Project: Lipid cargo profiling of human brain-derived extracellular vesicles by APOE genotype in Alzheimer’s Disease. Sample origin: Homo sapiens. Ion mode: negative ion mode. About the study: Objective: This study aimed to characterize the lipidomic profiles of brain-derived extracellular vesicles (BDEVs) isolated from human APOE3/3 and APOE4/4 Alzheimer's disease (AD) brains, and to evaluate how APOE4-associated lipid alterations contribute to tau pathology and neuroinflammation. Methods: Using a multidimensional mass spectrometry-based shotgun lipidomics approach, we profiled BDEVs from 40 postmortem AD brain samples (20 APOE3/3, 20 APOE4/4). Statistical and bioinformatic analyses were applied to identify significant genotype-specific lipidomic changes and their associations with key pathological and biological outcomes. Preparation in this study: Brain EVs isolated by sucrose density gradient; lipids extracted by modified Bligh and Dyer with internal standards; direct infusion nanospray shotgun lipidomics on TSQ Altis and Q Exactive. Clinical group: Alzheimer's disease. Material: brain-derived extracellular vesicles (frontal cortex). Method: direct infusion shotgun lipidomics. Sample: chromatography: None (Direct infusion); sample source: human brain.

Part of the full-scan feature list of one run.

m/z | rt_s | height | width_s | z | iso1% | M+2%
795.520 | 11 | 6.9e4 | 3 | - | - | -
785.518 | 11 | 6.8e4 | 7 | - | - | -
763.511 | 12 | 6.7e4 | 9 | - | - | -
745.524 | 13 | 7.7e4 | 20 | - | - | -
731.489 | 13 | 7.0e4 | 17 | - | - | -
769.520 | 14 | 8.8e4 | 10 | - | - | -
831.525 | 14 | 8.4e4 | 6 | - | - | -
797.518 | 14 | 8.2e4 | 15 | - | - | -
754.517 | 14 | 7.9e4 | 4 | - | - | -
876.653 | 14 | 7.2e4 | 9 | - | - | -
889.581 | 14 | 7.1e4 | 25 | - | - | -
700.487 | 14 | 6.7e4 | 5 | - | - | -
875.680 | 15 | 1.2e5 | 17 | - | - | -
750.504 | 15 | 8.5e4 | 14 | - | - | -
880.612 | 15 | 8.4e4 | 5 | - | - | -
828.506 | 15 | 8.3e4 | 22 | - | - | -
644.503 | 15 | 7.9e4 | 8 | - | - | -
634.337 | 15 | 7.8e4 | 6 | - | - | -
632.493 | 15 | 7.0e4 | 8 | - | - | -
818.490 | 15 | 5.7e5 | 54 | - | - | -
790.538 | 15 | 1.4e5 | 14 | - | - | -
878.668 | 15 | 8.7e4 | 15 | - | - | -
838.525 | 15 | 7.8e4 | 10 | - | - | -
826.679 | 15 | 6.7e4 | 4 | - | - | -
728.527 | 16 | 9.1e4 | 26 | - | - | -
903.610 | 16 | 7.5e4 | 10 | - | - | -
769.573 | 16 | 6.7e4 | 9 | - | - | -
798.566 | 16 | 1.0e5 | 17 | - | - | -
655.564 | 17 | 9.8e4 | 71 | - | - | -
570.466 | 18 | 8.2e4 | 21 | - | - | -
788.584 | 18 | 7.2e4 | 15 | - | - | -
826.560 | 19 | 1.0e5 | 4 | - | - | -
631.509 | 20 | 7.2e4 | 4 | - | - | -
854.556 | 20 | 7.0e4 | 7 | - | - | -
851.640 | 20 | 9.9e4 | 9 | - | - | -
672.471 | 20 | 8.1e4 | 9 | - | - | -
601.324 | 20 | 7.0e4 | 18 | - | - | -
703.507 | 21 | 8.9e4 | 40 | - | - | -
710.473 | 22 | 1.2e5 | 19 | - | - | -
847.628 | 23 | 7.4e4 | 11 | - | - | -
